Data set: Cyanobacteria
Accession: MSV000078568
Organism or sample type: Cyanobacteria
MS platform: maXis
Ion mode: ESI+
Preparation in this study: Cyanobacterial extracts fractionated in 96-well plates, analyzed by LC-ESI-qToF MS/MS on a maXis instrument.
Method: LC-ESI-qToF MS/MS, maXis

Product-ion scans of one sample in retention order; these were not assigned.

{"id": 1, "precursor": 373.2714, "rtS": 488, "ms2": [[373.2716,999],[307.2240,487],[371.2540,166],[308.2292,95],[229.1570,88],[355.2577,84],[309.2110,82],[334.1662,77],[327.2304,75],[371.2052,73],[280.0878,62],[334.7267,62],[371.1553,62],[273.1430,58],[300.0921,58],[97.0653,56],[221.1316,55],[328.6949,55],[371.3014,53],[201.1669,52],[272.1209,52],[142.0160,51]]}

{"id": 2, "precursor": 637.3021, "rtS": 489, "ms2": [[637.3020,999],[561.2504,724],[562.2559,522],[563.2617,207],[308.2247,201],[307.2229,195],[547.2651,158],[473.2374,155],[634.4615,155],[129.0666,122],[162.1364,112],[162.9917,112],[549.5558,112],[385.9095,108],[173.0365,104],[151.0694,100],[351.2912,100],[349.2610,98],[598.3140,98],[517.2591,96],[535.9193,96],[221.0457,94]]}

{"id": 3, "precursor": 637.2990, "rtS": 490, "ms2": [[637.2999,999],[561.2479,619],[562.2502,218],[307.2233,184],[635.3671,81],[547.2582,78],[564.2686,76],[533.2644,66],[563.2552,66],[573.2323,66],[308.2242,65],[95.0929,64],[475.1961,63],[369.3601,60],[504.7368,58],[309.2493,54],[360.8339,54],[611.8652,54],[323.2112,53],[577.8304,53],[70.9135,50],[360.2519,50]]}

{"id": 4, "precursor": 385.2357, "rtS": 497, "ms2": [[385.2335,999],[219.0985,113],[307.2190,85],[180.0746,75],[383.3099,69],[308.2276,66],[340.1928,65],[286.0587,63],[261.1496,58],[193.0831,57],[125.0643,56],[346.2399,56],[179.0688,55],[248.0984,54],[340.1304,54],[141.1280,52],[264.1268,52],[163.1315,51],[318.9888,50],[366.3371,50],[134.0385,48],[177.0844,48]]}

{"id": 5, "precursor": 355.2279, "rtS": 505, "ms2": [[355.2248,999],[334.2060,139],[185.1757,110],[331.3065,110],[129.0733,103],[353.2480,94],[289.1297,87],[279.0959,82],[309.3263,80],[299.1204,78],[119.0875,73],[288.9199,71],[116.1069,70],[164.0452,70],[231.1425,70],[326.1880,70],[315.1715,68],[215.0006,66],[217.8789,66],[245.0034,66],[131.0823,64],[163.0195,64]]}

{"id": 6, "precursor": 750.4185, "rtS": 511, "ms2": [[709.3807,999],[711.3704,255],[710.3942,202],[385.2333,178],[538.2727,174],[712.3781,156],[680.4198,150],[651.3635,129],[240.1399,121],[158.9655,111],[689.4938,111],[713.4059,111],[148.0464,103],[180.0758,99],[599.2344,99],[386.2496,97],[217.1217,95],[409.3145,95],[600.7847,91],[734.5035,89],[147.1179,87],[296.1264,87]]}

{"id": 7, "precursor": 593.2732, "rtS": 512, "ms2": [[593.2745,999],[533.2521,120],[307.2256,82],[477.2493,78],[460.2227,75],[534.2572,74],[461.2283,68],[365.7581,64],[505.2287,59],[565.2581,47],[446.1996,43],[144.0846,41],[418.2578,41],[455.0869,41],[214.1144,40],[323.2400,39],[412.2148,39],[423.7464,39],[459.2376,39],[472.9689,39],[180.9934,38],[139.0643,37]]}

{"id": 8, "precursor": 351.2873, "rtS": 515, "ms2": [[351.2872,999],[349.2686,95],[219.2089,89],[328.1321,88],[139.0783,80],[317.6641,77],[166.1731,73],[258.1764,72],[315.3165,70],[227.2225,69],[300.9166,69],[331.2654,69],[167.0697,67],[349.2227,67],[285.1938,66],[199.1844,64],[171.1331,63],[183.1769,63],[289.2923,63],[326.1162,63],[167.1443,61],[291.2285,61]]}

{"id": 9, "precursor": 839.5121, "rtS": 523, "ms2": [[839.5152,999],[569.3335,255],[721.4468,216],[497.3088,210],[837.4720,169],[681.4189,135],[679.4313,133],[723.4492,114],[806.5137,110],[313.2732,97],[423.1813,96],[682.4200,93],[387.1342,92],[805.5188,92],[301.2115,91],[736.4533,89],[240.2418,86],[498.3129,85],[337.9608,81],[722.4521,80],[611.3833,77],[720.4687,77]]}

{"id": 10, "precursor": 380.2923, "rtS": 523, "ms2": [[380.2920,999],[331.2158,342],[313.2072,268],[295.1944,259],[314.2039,146],[332.2180,125],[360.2478,125],[359.2065,95],[210.1335,68],[273.1397,68],[244.1259,64],[356.2664,62],[125.9852,61],[145.9390,57],[321.2322,57],[196.9828,56],[299.2997,56],[205.0786,55],[317.1961,55],[319.6645,55],[332.4024,55],[156.0365,54]]}

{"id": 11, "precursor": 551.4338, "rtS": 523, "ms2": [[413.8440,999],[331.2164,884],[295.1931,692],[549.2834,615],[422.8539,547],[463.2205,524],[413.3466,500],[313.2065,490],[520.2343,485],[551.4324,471],[404.8463,432],[332.2139,389],[447.2226,375],[410.2332,283],[417.8185,283],[285.7305,279],[281.0533,274],[313.9927,274],[101.0968,269],[257.2502,269],[300.8028,269],[414.3588,269]]}

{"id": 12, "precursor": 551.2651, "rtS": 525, "ms2": [[551.2642,999],[463.2065,77],[435.2522,69],[549.2881,54],[464.2169,44],[433.2387,44],[522.2246,38],[420.2230,34],[436.2554,30],[413.8447,30],[449.1872,29],[295.1945,28],[413.3345,28],[331.2207,27],[313.2032,25],[405.2015,24],[448.2219,23],[507.2818,22],[523.2313,22],[477.2295,21],[492.2524,20],[536.2332,18]]}

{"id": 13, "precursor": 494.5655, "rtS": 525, "ms2": [[494.5645,999],[313.2735,130],[270.3186,128],[383.3137,114],[492.2988,109],[381.7993,95],[170.0102,93],[362.8216,93],[428.2570,91],[225.0824,87],[149.0676,85],[396.0905,83],[449.0524,83],[301.2275,81],[487.7915,81],[226.9539,80],[379.3066,80],[399.3215,80],[415.2632,80],[491.3763,80],[340.2294,78],[269.0695,74]]}

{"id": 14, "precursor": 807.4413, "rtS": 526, "ms2": [[807.4407,999],[313.2727,193],[398.2371,169],[318.1120,142],[366.2342,115],[805.5059,115],[400.2314,100],[432.1803,92],[316.1795,86],[789.4257,81],[789.4901,79],[804.5696,78],[208.0162,70],[300.1346,69],[464.1862,69],[322.2102,65],[614.3246,65],[287.1669,64],[344.2797,64],[434.1837,64],[192.0014,63],[258.1476,63]]}

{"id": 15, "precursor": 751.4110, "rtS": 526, "ms2": [[709.3752,999],[711.3807,606],[710.3842,501],[712.3836,279],[713.3923,196],[514.1302,187],[633.3084,174],[575.2860,157],[749.4832,153],[748.4443,145],[693.3305,140],[607.3210,134],[608.3245,125],[684.2149,111],[714.1002,111],[587.4390,106],[663.3641,104],[96.0795,102],[251.1225,102],[183.1661,100],[285.2476,100],[404.2485,100]]}

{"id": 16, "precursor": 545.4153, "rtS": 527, "ms2": [[545.4149,999],[503.2492,123],[521.2645,116],[352.1946,103],[220.2209,100],[512.5521,100],[174.0880,89],[511.3047,89],[529.4286,87],[239.1817,83],[297.0623,83],[308.2423,83],[391.1390,83],[407.2595,82],[529.9966,82],[346.2399,78],[476.2189,78],[543.3754,78],[420.2222,76],[478.2254,76],[358.6861,74],[189.1156,72]]}

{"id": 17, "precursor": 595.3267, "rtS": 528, "ms2": [[595.3271,999],[593.2744,690],[533.2603,408],[523.3007,202],[551.4333,190],[534.2554,175],[522.3005,173],[313.2105,150],[461.2388,115],[341.2215,111],[479.2384,109],[301.2054,107],[401.6637,103],[431.7277,103],[562.3674,103],[331.2248,101],[407.2137,101],[386.8054,99],[476.2412,99],[162.0959,97],[296.1094,97],[528.1425,97]]}

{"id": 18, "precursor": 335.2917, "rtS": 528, "ms2": [[335.2924,999],[303.2320,161],[331.2106,158],[294.7378,137],[295.1940,130],[181.0685,88],[294.2274,83],[333.2372,82],[198.1130,78],[276.2174,75],[291.6840,75],[250.1899,74],[285.2747,74],[267.1729,72],[174.0513,71],[303.7442,70],[325.7750,70],[109.0585,68],[304.2335,68],[285.2164,67],[294.3687,67],[177.8158,66]]}

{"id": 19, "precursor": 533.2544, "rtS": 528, "ms2": [[533.2543,999],[447.2151,154],[474.2404,141],[507.2741,124],[461.2673,104],[460.2292,97],[520.2501,83],[508.2747,75],[417.2085,59],[435.2513,57],[505.2549,55],[462.2881,53],[475.2446,53],[462.2583,52],[506.2339,51],[436.2542,50],[446.2419,46],[432.2245,45],[463.2932,44],[530.5146,43],[506.2653,42],[531.3854,42]]}

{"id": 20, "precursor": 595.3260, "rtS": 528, "ms2": [[595.3290,999],[593.2701,432],[533.2548,171],[567.2953,162],[522.3008,148],[493.2702,75],[568.2977,62],[421.2352,58],[479.2469,57],[295.1976,48],[331.2169,46],[566.2869,46],[580.3006,43],[465.2270,41],[507.3386,41],[480.2562,39],[431.7364,39],[321.1736,38],[137.0741,37],[191.8872,37],[578.2473,37],[313.2072,37]]}

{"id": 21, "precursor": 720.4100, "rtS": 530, "ms2": [[720.4078,999],[607.3240,216],[601.2778,182],[608.3291,128],[633.3076,128],[634.3202,122],[575.3095,119],[574.2977,116],[547.3140,93],[491.2466,91],[545.2486,91],[688.3866,88],[633.3639,83],[609.3344,79],[407.2195,78],[349.2798,76],[645.3922,76],[462.3680,74],[515.2549,74],[133.0998,71],[593.2520,71],[607.0555,71]]}

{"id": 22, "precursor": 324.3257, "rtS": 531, "ms2": [[324.3253,999],[265.2483,87],[266.2530,72],[295.2469,68],[163.1137,62],[95.0891,60],[156.1534,60],[203.0855,57],[187.0847,54],[290.1766,54],[237.2158,51],[156.1360,49],[322.2461,49],[135.1167,48],[191.1767,48],[127.1496,46],[284.2933,46],[321.2251,46],[121.1008,45],[142.1584,45],[157.1573,44],[247.2518,44]]}

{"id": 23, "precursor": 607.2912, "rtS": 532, "ms2": [[607.2900,999],[533.2526,269],[535.2678,200],[534.2552,159],[536.2725,79],[461.2306,55],[460.2254,49],[506.2267,48],[550.2574,40],[578.2485,37],[434.2150,34],[478.2210,32],[434.2447,31],[462.2360,31],[447.2158,29],[459.2184,28],[487.2499,28],[565.2886,28],[537.2744,25],[448.2285,25],[605.4470,25],[519.2419,22]]}

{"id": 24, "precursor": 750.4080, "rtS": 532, "ms2": [[709.3773,999],[710.3768,491],[711.3818,441],[712.3799,251],[713.3915,132],[748.4324,130],[633.1530,128],[138.0405,111],[354.1695,107],[435.3708,100],[586.2579,100],[331.2293,96],[467.2425,92],[633.8450,92],[314.2865,90],[610.6650,90],[621.3499,90],[161.1344,88],[233.1167,86],[607.3938,86],[364.2411,84],[386.2458,84]]}

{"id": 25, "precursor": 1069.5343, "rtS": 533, "ms2": [[535.2719,999],[536.2705,366],[533.2571,257],[534.2687,107],[466.2363,93],[494.3148,73],[277.0383,69],[324.9098,69],[535.1041,66],[154.0514,64],[683.4345,64],[628.2103,63],[607.2846,61],[311.1635,60],[479.3577,60],[1067.4814,60],[226.9451,59],[273.1759,59],[301.1965,57],[365.1723,57],[573.2042,57],[623.2754,57]]}

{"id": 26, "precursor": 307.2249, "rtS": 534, "ms2": [[307.2248,999],[305.2460,203],[305.1623,115],[149.1309,80],[181.9856,77],[193.0886,74],[105.0716,73],[153.9402,72],[185.1324,72],[187.1337,72],[209.1316,69],[241.1954,69],[163.1426,64],[243.1659,63],[230.8643,60],[135.1144,57],[135.0797,56],[210.0161,56],[249.1803,56],[295.2196,56],[175.1550,54],[97.0909,52]]}

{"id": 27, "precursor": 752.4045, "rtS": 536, "ms2": [[709.3813,999],[710.3753,864],[711.3749,825],[712.3789,206],[749.5054,178],[749.4648,176],[395.1604,125],[236.1747,122],[711.9640,120],[502.9100,114],[693.3627,114],[177.0337,112],[626.3659,112],[710.4576,112],[367.1985,110],[652.8056,110],[282.0966,107],[398.3438,107],[373.1800,105],[382.2819,105],[431.2072,105],[557.7891,105]]}

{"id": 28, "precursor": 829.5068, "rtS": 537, "ms2": [[829.5078,999],[519.2915,179],[783.4601,163],[702.4383,116],[825.9532,109],[742.4518,105],[413.2176,95],[827.5005,95],[784.4633,86],[357.1699,82],[826.5986,82],[816.7098,80],[811.4879,79],[225.1362,75],[181.0524,71],[426.0974,71],[551.2695,71],[741.4493,69],[743.4370,69],[311.1600,67],[424.2096,67],[539.2742,67]]}

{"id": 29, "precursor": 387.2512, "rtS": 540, "ms2": [[387.2486,999],[219.0988,122],[180.0753,115],[105.0675,69],[206.0936,64],[133.0242,61],[124.0425,56],[152.0790,56],[329.2433,54],[248.1019,52],[369.2404,48],[184.1021,47],[306.2433,47],[385.2306,47],[166.0629,44],[169.2015,43],[307.2253,43],[207.1020,41],[161.8882,41],[346.2029,41],[98.9748,40],[184.0751,40]]}

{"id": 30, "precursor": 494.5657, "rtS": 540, "ms2": [[494.5638,999],[355.1516,167],[288.9236,163],[484.2682,133],[438.2369,118],[492.2460,118],[296.1985,111],[321.0476,111],[447.2198,111],[488.2798,111],[339.1584,103],[466.8124,96],[475.4178,96],[226.9407,94],[281.0113,92],[299.9853,92],[491.2820,92],[337.1125,90],[368.1526,90],[464.7291,90],[328.2765,88],[463.5328,88]]}

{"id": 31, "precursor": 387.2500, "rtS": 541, "ms2": [[387.2503,999],[385.2880,154],[206.0876,128],[307.2307,116],[181.1059,105],[109.0995,104],[140.9672,100],[127.1114,98],[355.2377,95],[207.1015,91],[228.0754,91],[288.9166,91],[257.1573,90],[105.0674,88],[262.1056,88],[382.7644,86],[232.1573,85],[366.7256,83],[239.2339,81],[178.1025,79],[264.1655,79],[356.3076,79]]}

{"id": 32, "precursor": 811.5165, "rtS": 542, "ms2": [[811.5167,999],[597.3239,312],[413.2170,231],[553.3032,212],[598.3274,178],[569.3029,165],[640.3703,158],[373.1133,157],[737.4238,145],[639.3520,129],[441.2106,118],[585.3295,107],[583.2880,102],[243.0872,97],[390.1069,97],[495.2916,95],[625.3479,95],[313.2665,92],[683.1376,92],[667.4128,91],[197.1290,87],[135.1143,86]]}

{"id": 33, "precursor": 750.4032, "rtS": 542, "ms2": [[709.3760,999],[711.3823,948],[710.3792,686],[712.3773,269],[713.3732,111],[387.2485,109],[250.1331,106],[424.2054,100],[307.2227,97],[460.3542,97],[359.0932,93],[747.4263,90],[336.2286,88],[696.3619,86],[248.1946,84],[304.1570,84],[171.1383,83],[439.2539,83],[649.3722,83],[313.2648,81],[484.2987,81],[747.4987,81]]}

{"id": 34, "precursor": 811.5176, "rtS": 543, "ms2": [[811.5200,999],[597.3220,159],[413.2094,52],[315.1010,50],[598.3293,48],[653.3856,47],[495.2888,41],[681.4124,40],[496.2951,37],[301.0947,36],[185.0493,34],[371.1697,31],[695.4286,30],[355.1320,30],[808.5432,30],[302.0908,28],[158.9639,27],[509.2693,26],[725.4462,25],[221.1108,24],[667.4051,24],[369.1539,23]]}

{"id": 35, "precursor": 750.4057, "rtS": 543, "ms2": [[709.3762,999],[711.3758,478],[710.3830,385],[712.3903,146],[129.0734,91],[693.3453,84],[342.8704,82],[653.3057,81],[362.9240,78],[401.1611,78],[200.1238,74],[635.8658,72],[685.1003,72],[711.1727,72],[302.2058,71],[747.4367,71],[746.5319,68],[274.1208,67],[275.1598,67],[313.1749,67],[441.1665,67],[294.9357,65]]}

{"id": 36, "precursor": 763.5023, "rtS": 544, "ms2": [[763.4960,999],[469.2740,261],[285.2409,121],[621.4142,89],[535.2908,86],[361.1744,78],[495.2753,76],[255.1981,75],[624.3101,71],[760.4382,69],[193.0830,68],[231.2091,68],[353.2448,65],[169.1057,63],[305.1436,63],[592.3165,63],[93.0890,62],[417.2368,61],[470.2752,61],[604.8553,61],[701.3925,61],[708.4259,61]]}

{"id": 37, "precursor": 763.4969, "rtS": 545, "ms2": [[763.4964,999],[469.2791,258],[322.2212,111],[415.2149,99],[329.6881,87],[536.2829,85],[226.9438,80],[159.1196,73],[261.1497,73],[223.1251,69],[761.4740,68],[218.1613,67],[471.2986,67],[205.0987,66],[259.2042,66],[353.2376,66],[601.4449,66],[511.3049,62],[694.0014,62],[181.1060,61],[494.8240,61],[186.0924,59]]}

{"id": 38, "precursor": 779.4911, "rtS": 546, "ms2": [[779.4879,999],[469.2761,116],[762.4863,69],[541.2998,66],[301.0891,65],[652.4153,65],[684.4021,49],[302.0992,47],[611.3788,43],[761.4874,39],[644.3657,38],[533.2745,38],[597.3557,36],[612.3824,36],[470.2752,35],[613.3868,34],[569.3392,34],[185.0415,33],[373.1074,33],[243.0863,32],[471.2097,32],[241.0647,30]]}

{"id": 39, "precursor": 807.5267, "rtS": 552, "ms2": [[495.2893,999],[807.5188,968],[569.2929,737],[567.3145,500],[497.3124,453],[737.4287,366],[584.3060,360],[289.1605,350],[339.2113,330],[436.1226,304],[653.3828,304],[713.5423,293],[738.4353,293],[312.2494,288],[805.4207,288],[269.0664,278],[541.4351,273],[805.4860,273],[198.0626,263],[419.1337,263],[614.3842,263],[775.0007,263]]}

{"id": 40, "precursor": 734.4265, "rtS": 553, "ms2": [[734.4291,999],[621.3437,282],[575.3068,153],[622.3464,106],[689.2351,106],[647.3143,94],[602.2859,90],[601.2795,70],[226.9463,62],[648.3266,56],[730.9757,56],[668.2512,55],[519.3993,53],[534.8788,52],[322.2155,51],[572.2849,51],[633.3700,51],[415.2271,50],[191.1851,50],[285.2398,49],[690.2352,48],[589.2754,47]]}

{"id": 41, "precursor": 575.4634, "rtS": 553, "ms2": [[575.4637,999],[559.4592,127],[414.4244,114],[573.3988,112],[174.1432,105],[343.2430,101],[462.2312,94],[345.2334,92],[196.9773,86],[158.9590,84],[507.3925,81],[295.2744,79],[177.0867,77],[312.9005,77],[319.0955,77],[331.1787,75],[167.0081,71],[257.2085,71],[285.2377,71],[349.2426,71],[360.6831,71],[572.4398,71]]}

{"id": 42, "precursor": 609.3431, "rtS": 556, "ms2": [[609.3432,999],[522.2971,62],[581.3106,61],[421.2370,36],[607.2925,23],[507.2701,23],[422.2406,22],[523.3002,18],[582.3188,17],[493.2561,14],[476.2520,13],[580.2971,13],[494.2687,12],[553.2797,11],[533.2493,11],[435.2513,10],[563.2984,10],[535.2994,10],[508.2797,9],[479.2413,7],[436.2595,7],[536.3141,7]]}

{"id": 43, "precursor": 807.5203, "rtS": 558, "ms2": [[807.5192,999],[709.4081,816],[710.4169,405],[495.2927,357],[805.4978,159],[552.2853,131],[497.3066,124],[680.4016,122],[473.3147,117],[711.4286,116],[496.3032,112],[311.2526,111],[237.2281,109],[551.2875,104],[737.4368,101],[540.1669,98],[179.0388,96],[105.0716,94],[621.3898,94],[375.2592,91],[206.9470,89],[333.2082,84]]}

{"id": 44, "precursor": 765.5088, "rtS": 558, "ms2": [[765.5105,999],[763.4833,301],[511.2850,239],[226.9546,209],[311.2596,157],[749.4937,149],[362.9318,143],[761.4993,131],[507.4153,127],[247.1705,119],[322.2155,119],[226.0810,115],[663.8464,115],[718.2339,111],[96.0874,109],[229.1393,109],[175.0821,102],[496.4723,102],[498.9055,102],[183.1393,100],[239.0925,100],[411.7101,100]]}

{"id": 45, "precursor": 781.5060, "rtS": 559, "ms2": [[781.5065,999],[779.4903,199],[707.4296,170],[567.3101,103],[708.4410,66],[413.2122,58],[568.3199,49],[609.3575,47],[637.3905,43],[651.4119,42],[763.4998,40],[311.2581,36],[733.4640,35],[761.4899,35],[373.1066,35],[569.3195,35],[511.2626,34],[691.4401,33],[469.2743,32],[694.4133,32],[495.2950,32],[541.2908,30]]}

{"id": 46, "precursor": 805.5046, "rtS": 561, "ms2": [[805.5036,999],[719.4291,211],[717.4248,209],[226.9494,199],[670.8697,185],[589.4718,170],[333.2054,168],[313.2755,163],[363.2085,148],[362.9254,139],[677.4177,139],[495.2978,134],[511.2281,134],[153.1215,131],[789.4736,129],[109.0647,126],[486.2001,124],[579.3113,124],[323.1613,122],[569.3080,122],[793.5164,122],[759.4756,119]]}

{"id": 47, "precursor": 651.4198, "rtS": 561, "ms2": [[651.4178,999],[637.4390,201],[370.2209,153],[356.2025,123],[304.2259,119],[580.2446,111],[591.4982,105],[577.3955,102],[649.4243,102],[521.5128,100],[446.8872,94],[509.3847,92],[647.8011,92],[305.2306,90],[465.2011,90],[632.9433,90],[204.9390,88],[320.8684,88],[370.1889,88],[437.8244,88],[537.2241,88],[115.8412,84]]}

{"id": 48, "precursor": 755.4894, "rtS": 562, "ms2": [[711.3728,999],[712.3813,314],[710.3837,282],[226.9517,153],[695.3414,131],[713.3842,125],[654.3982,117],[753.5342,117],[755.4868,115],[263.1314,112],[313.2701,105],[751.4809,101],[139.9200,99],[380.3269,98],[440.1514,98],[752.3840,98],[158.9664,92],[270.1088,91],[297.1377,89],[577.4563,89],[583.8411,87],[591.4807,87]]}

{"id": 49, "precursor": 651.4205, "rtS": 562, "ms2": [[651.4187,999],[301.1377,117],[363.2541,108],[304.2212,89],[370.1819,82],[274.2098,78],[399.2898,71],[598.9422,68],[446.8964,62],[619.4085,62],[312.8757,60],[298.1850,57],[188.0333,55],[428.3106,55],[439.3083,55],[499.1276,55],[200.1576,54],[475.3136,54],[226.9543,53],[267.2672,53],[259.0887,52],[482.9682,52]]}

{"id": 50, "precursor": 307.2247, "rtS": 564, "ms2": [[307.2240,999],[305.1587,156],[237.1491,78],[267.1502,55],[115.0393,49],[232.8677,49],[105.0941,47],[139.1442,46],[218.8939,43],[297.9103,39],[135.0867,38],[157.0127,38],[123.9738,36],[246.1546,36],[279.0563,36],[235.9485,35],[167.0724,34],[182.0447,34],[304.6885,33],[173.1178,32],[208.0996,32],[160.9249,31]]}

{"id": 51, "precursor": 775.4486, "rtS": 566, "ms2": [[775.4503,999],[380.3192,164],[432.1941,98],[565.4490,95],[693.4187,95],[707.4323,95],[453.2123,91],[226.9488,89],[399.2063,85],[400.2351,82],[461.7262,82],[156.1086,79],[679.4001,75],[353.2543,74],[338.2024,72],[545.4623,72],[140.9838,71],[220.1323,69],[235.1023,68],[312.2511,68],[408.2321,67],[688.5327,67]]}

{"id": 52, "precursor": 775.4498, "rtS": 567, "ms2": [[775.4500,999],[679.4095,71],[432.1999,70],[366.2380,54],[433.1964,48],[226.9467,48],[773.6122,44],[268.1759,40],[762.4779,40],[368.1976,34],[300.1406,31],[563.4797,31],[251.2078,29],[337.2625,27],[465.3474,27],[283.0503,26],[340.9716,26],[593.4737,26],[227.9623,25],[714.4306,24],[92.0072,23],[181.0464,23]]}

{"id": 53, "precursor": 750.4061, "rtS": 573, "ms2": [[709.3780,999],[711.3782,523],[710.3827,360],[712.3830,142],[693.3528,65],[226.9512,51],[713.3788,44]]}

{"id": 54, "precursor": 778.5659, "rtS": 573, "ms2": [[693.4172,999],[602.5317,615],[469.2769,417],[763.4979,382],[694.4200,378],[541.2945,354],[301.0860,345],[764.5139,326],[603.5312,321],[282.2765,306],[285.2394,265],[535.2802,248],[585.5229,232],[315.1100,221],[300.2902,215],[542.2932,200],[778.5580,195],[679.4055,193],[567.3092,191],[185.0442,189],[583.3445,180],[584.5097,178]]}

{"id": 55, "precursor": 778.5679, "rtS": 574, "ms2": [[602.5349,999],[541.2920,555],[469.2776,444],[385.1842,433],[707.4312,407],[679.4058,375],[597.3576,340],[694.4136,267],[528.2946,261],[641.3771,261],[584.5223,253],[763.4912,244],[455.3841,232],[665.4229,232],[653.3719,229],[380.3129,226],[264.2704,221],[611.3504,218],[479.3369,215],[373.0969,212],[693.4191,209],[349.2287,200]]}

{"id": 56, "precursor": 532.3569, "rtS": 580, "ms2": [[532.3546,999],[530.5228,356],[530.3173,104],[298.1747,87],[529.3742,87],[298.8728,82],[530.3736,72],[516.3939,71],[307.1635,69],[487.2291,67],[530.8538,66],[234.1785,63],[529.4103,63],[177.1158,61],[470.7770,61],[365.7126,59],[424.2957,59],[471.8140,59],[260.8666,57],[521.3629,57],[184.8870,55],[367.3205,55]]}

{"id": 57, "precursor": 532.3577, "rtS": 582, "ms2": [[532.3558,999],[530.5300,142],[529.8795,118],[529.3764,89],[397.3792,85],[490.3226,76],[407.2596,74],[308.8927,73],[501.2778,73],[146.9755,72],[395.7224,72],[485.2061,70],[277.0980,69],[458.2856,68],[125.9204,65],[166.0706,65],[177.1185,65],[466.2235,65],[521.8669,65],[339.7525,64],[390.6747,64],[403.7567,64]]}

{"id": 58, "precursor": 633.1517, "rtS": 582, "ms2": [[559.2719,999],[421.2430,492],[587.2625,492],[430.9157,347],[619.2914,338],[503.2426,328],[630.5073,328],[631.5672,310],[521.2675,300],[226.9442,281],[565.8610,281],[630.5472,281],[631.4065,267],[473.2217,253],[514.2388,249],[560.3140,249],[362.9291,244],[459.2232,230],[583.2404,230],[194.0967,225],[311.2619,225],[498.9188,225]]}

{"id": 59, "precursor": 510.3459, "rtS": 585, "ms2": [[508.5451,999],[510.3452,489],[257.2436,183],[329.2365,129],[466.2924,123],[166.0886,112],[362.1777,106],[229.2170,104],[261.1208,104],[333.2792,104],[442.7401,104],[376.2971,100],[489.8072,100],[137.8442,98],[487.2293,98],[494.9081,96],[499.3413,96],[137.1231,90],[284.1228,90],[440.9537,90],[373.7090,87],[376.2122,87]]}

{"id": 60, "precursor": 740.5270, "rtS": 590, "ms2": [[740.5253,999],[564.4937,639],[565.4902,195],[566.5107,140],[186.1331,71],[362.9431,71],[738.4881,65],[510.7604,61],[308.2319,58],[321.2536,58],[377.1353,56],[607.5284,55],[646.3482,53],[662.0579,53],[220.9304,51],[662.1347,51],[290.1767,50],[588.3176,49],[338.2618,48],[188.0797,47],[466.8916,47],[567.5145,47]]}
